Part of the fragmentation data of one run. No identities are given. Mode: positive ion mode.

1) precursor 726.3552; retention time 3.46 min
strong (>30%): 129.102 244.130
medium (5-30%): 226.950 294.179 373.171 423.223 515.230 542.247 718.329 718.839

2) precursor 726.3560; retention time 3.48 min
strong (>30%): 129.101 657.364
medium (5-30%): 130.105 240.135 244.126 294.181 373.166 423.234 658.373 717.333

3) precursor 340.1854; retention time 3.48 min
strong (>30%): 84.081 121.085 129.100 214.187 233.069 251.084 277.098 293.094 337.671 338.177

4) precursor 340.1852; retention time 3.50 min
strong (>30%): 230.929 293.945 304.116 313.202 337.669

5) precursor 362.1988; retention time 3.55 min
strong (>30%): 89.059 120.081 133.084 233.069 306.904 316.166 359.690 360.186

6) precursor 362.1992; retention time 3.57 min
strong (>30%): 107.086 133.088 219.101 224.939 262.885 359.683

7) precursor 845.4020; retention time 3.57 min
strong (>30%): 267.134 509.184 608.256
medium (5-30%): 268.136 346.126 396.175 609.259 762.848 763.350 763.843

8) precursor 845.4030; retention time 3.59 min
strong (>30%): 267.135 346.126 509.189 608.255
medium (5-30%): 268.142 491.179 510.193 609.253 763.846 836.888

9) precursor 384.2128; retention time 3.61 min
strong (>30%): 89.059 166.089 199.109 201.125 221.139 227.102 381.194 381.695 382.208
medium (5-30%): 359.689

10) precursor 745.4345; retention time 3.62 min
strong (>30%): 89.060 177.110 442.187 471.863 622.029 644.023 705.987

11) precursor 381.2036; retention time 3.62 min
strong (>30%): 89.062 133.085 224.938 240.110 321.122 359.180 379.215

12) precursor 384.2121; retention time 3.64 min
strong (>30%): 89.059 120.078 199.106 201.122 227.104 249.970 277.094 312.906 330.924 381.195

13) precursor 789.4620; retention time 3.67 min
strong (>30%): 84.053 129.101 326.163 636.225 663.341

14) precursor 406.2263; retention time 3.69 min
strong (>30%): 129.108 144.075 177.110 350.830 403.209 403.709 404.208 404.709

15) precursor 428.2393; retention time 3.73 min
strong (>30%): 89.059 425.223 425.722 426.226
medium (5-30%): 69.034 101.069 131.075 177.110 270.880 403.220

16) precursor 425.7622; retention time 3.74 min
strong (>30%): 133.088 144.077 349.049 403.214 423.186

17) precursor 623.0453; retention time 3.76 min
strong (>30%): 477.990 540.006 558.016
medium (5-30%): 331.951 393.969 413.978 415.971 455.984 475.996 541.015

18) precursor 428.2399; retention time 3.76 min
strong (>30%): 84.082 86.096 275.141 283.044 296.997 313.888 350.954 351.904 372.420 425.721

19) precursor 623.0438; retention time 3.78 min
strong (>30%): 477.990 540.005 558.017
medium (5-30%): 331.953 393.971 413.977 415.971 455.988 475.996 541.007

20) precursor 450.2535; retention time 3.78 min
strong (>30%): 447.237 447.735
medium (5-30%): 448.238 448.743

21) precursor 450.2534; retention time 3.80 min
strong (>30%): 89.062 133.089 136.075 229.156 447.234 447.728

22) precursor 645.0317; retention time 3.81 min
strong (>30%): 173.131 231.125 231.155 445.325 448.798 480.495 512.813 637.000

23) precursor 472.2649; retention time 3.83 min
strong (>30%): 86.094 435.518 469.246 469.750 470.269

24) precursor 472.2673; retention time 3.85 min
strong (>30%): 133.082 162.099 469.248 469.750

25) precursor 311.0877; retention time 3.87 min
strong (>30%): 92.049 108.044 156.076
medium (5-30%): 65.039 130.066 154.061 156.012 173.058
weak (<5%): 80.049 245.104

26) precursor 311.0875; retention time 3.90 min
strong (>30%): 92.049 108.044 156.077
medium (5-30%): 65.039 141.054 154.061 156.011 157.079 173.058 245.103

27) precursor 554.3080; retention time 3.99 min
strong (>30%): 120.081 165.103 276.134
medium (5-30%): 86.097 90.977 166.086 196.145 242.081 259.108 279.170

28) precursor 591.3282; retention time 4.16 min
strong (>30%): 345.182 470.265
medium (5-30%): 343.168 344.169 346.191 466.532 467.236 471.266

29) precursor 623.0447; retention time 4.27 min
strong (>30%): 477.987 540.007
medium (5-30%): 331.955 393.968 413.978 415.974 455.986 457.983 475.995 558.012

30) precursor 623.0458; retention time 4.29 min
strong (>30%): 477.990 540.006
medium (5-30%): 351.965 393.970 413.975 415.972 455.988 475.996 541.013 558.016

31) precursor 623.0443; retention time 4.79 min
strong (>30%): 477.990 540.007 558.017
medium (5-30%): 351.962 393.968 413.972 415.972 455.992 475.996 541.010

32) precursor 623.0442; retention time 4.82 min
strong (>30%): 477.990 540.006
medium (5-30%): 331.953 351.963 393.973 415.972 455.987 475.999 541.010 558.017

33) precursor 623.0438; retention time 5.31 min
strong (>30%): 477.989 540.006
medium (5-30%): 331.954 393.972 413.974 455.991 457.985 475.998 541.011 558.017

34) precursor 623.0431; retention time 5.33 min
strong (>30%): 477.992 540.008
medium (5-30%): 331.956 393.969 413.979 415.971 455.988 475.992 541.009 558.018

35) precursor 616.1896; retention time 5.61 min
strong (>30%): 477.997 540.008 558.018
medium (5-30%): 168.000 331.950 455.987 475.993 522.935 590.991

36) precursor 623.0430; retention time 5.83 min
strong (>30%): 477.989 540.009 558.019
medium (5-30%): 331.953 393.970 413.977 415.973 455.990 475.996 541.016

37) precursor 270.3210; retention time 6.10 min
strong (>30%): 186.222
medium (5-30%): 84.959 102.129 114.127 132.933 150.941 184.206 187.225

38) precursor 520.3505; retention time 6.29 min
strong (>30%): 104.107 184.073
medium (5-30%): 86.096 125.001 185.077

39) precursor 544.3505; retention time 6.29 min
strong (>30%): 104.106 184.073 483.248
medium (5-30%): 146.983 186.075 337.276 361.271 484.261 526.331 542.312

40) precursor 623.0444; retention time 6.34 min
strong (>30%): 477.989 540.005
medium (5-30%): 393.974 413.979 415.971 455.987 475.993 541.011 558.021 559.027

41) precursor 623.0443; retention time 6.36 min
strong (>30%): 477.988 540.006 558.019
medium (5-30%): 331.956 393.972 413.979 415.975 455.985 475.998 541.014

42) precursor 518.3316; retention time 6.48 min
strong (>30%): 104.108 459.249
medium (5-30%): 71.072 86.097 146.983 313.274 314.278 460.251 461.248 518.327

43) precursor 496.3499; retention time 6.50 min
strong (>30%): 104.107 184.073
medium (5-30%): 86.097 125.000 185.077 313.273

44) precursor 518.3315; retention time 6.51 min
strong (>30%): 104.107 459.247
medium (5-30%): 146.983 313.273 460.254
weak (<5%): 86.096 518.334

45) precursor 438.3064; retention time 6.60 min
strong (>30%): 266.285
medium (5-30%): 84.081 155.011 267.285 284.295 285.299
weak (<5%): 98.095 98.985

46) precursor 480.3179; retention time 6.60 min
strong (>30%): 339.289
medium (5-30%): 97.101 109.102 124.937 308.292 309.296 340.291 421.212 457.202
weak (<5%): 265.250

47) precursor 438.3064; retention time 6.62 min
strong (>30%): 266.283
medium (5-30%): 84.081 98.983 267.288 284.294 285.298 364.266

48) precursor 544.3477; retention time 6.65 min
strong (>30%): 104.107 485.265
medium (5-30%): 82.944 86.098 146.982 184.073 339.292 486.265
weak (<5%): 93.066 340.292

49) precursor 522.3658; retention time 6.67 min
strong (>30%): 104.107 184.073
medium (5-30%): 86.096 125.000
weak (<5%): 185.077 339.289

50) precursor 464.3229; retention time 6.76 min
strong (>30%): 292.300
medium (5-30%): 83.085 98.984 155.009 293.304 310.313 311.316 390.277
weak (<5%): 81.070 95.084

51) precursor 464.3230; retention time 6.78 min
strong (>30%): 292.301
medium (5-30%): 98.986 155.008 293.305 310.309 446.298 464.322
weak (<5%): 135.113 390.270

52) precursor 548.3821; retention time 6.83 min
strong (>30%): 184.074
medium (5-30%): 86.097 104.107 185.078 477.227 530.365 548.375
weak (<5%): 124.998

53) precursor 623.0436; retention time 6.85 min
strong (>30%): 477.991 540.008 558.020
medium (5-30%): 331.954 393.972 413.981 415.978 455.987 475.996 541.007

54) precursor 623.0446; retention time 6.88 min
strong (>30%): 477.991 540.008 558.018
medium (5-30%): 331.952 393.967 413.979 415.976 455.991 475.996 541.008

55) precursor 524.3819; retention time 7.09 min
strong (>30%): 104.107 184.073
medium (5-30%): 86.097 124.998 341.303 342.308
weak (<5%): 101.020 315.035

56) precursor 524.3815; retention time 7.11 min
strong (>30%): 184.073
medium (5-30%): 104.107 125.000 185.075 341.307
weak (<5%): 86.096 506.360

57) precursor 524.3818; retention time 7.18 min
strong (>30%): 104.107 184.073
medium (5-30%): 86.096 125.000 185.081 194.937 258.108 341.304 506.364 522.306

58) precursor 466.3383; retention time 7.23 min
strong (>30%): 294.316
medium (5-30%): 80.949 155.011 295.320 312.325 313.333 392.294

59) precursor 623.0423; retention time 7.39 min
strong (>30%): 477.990 540.007 558.017 623.033
medium (5-30%): 331.953 393.972 415.970 455.990 475.991 541.009

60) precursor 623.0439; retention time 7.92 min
strong (>30%): 477.990 540.008 558.015
medium (5-30%): 331.953 393.972 415.969 455.990 457.984 475.992 541.008

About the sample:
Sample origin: Homo sapiens
Acquired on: maXis
Preparation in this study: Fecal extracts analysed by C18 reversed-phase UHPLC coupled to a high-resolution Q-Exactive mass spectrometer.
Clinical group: inflammatory bowel disease
Material: feces
Dataset: IBD Severity Part 2 Human Samples
Keywords: Human, IBD, Fecal, Serum
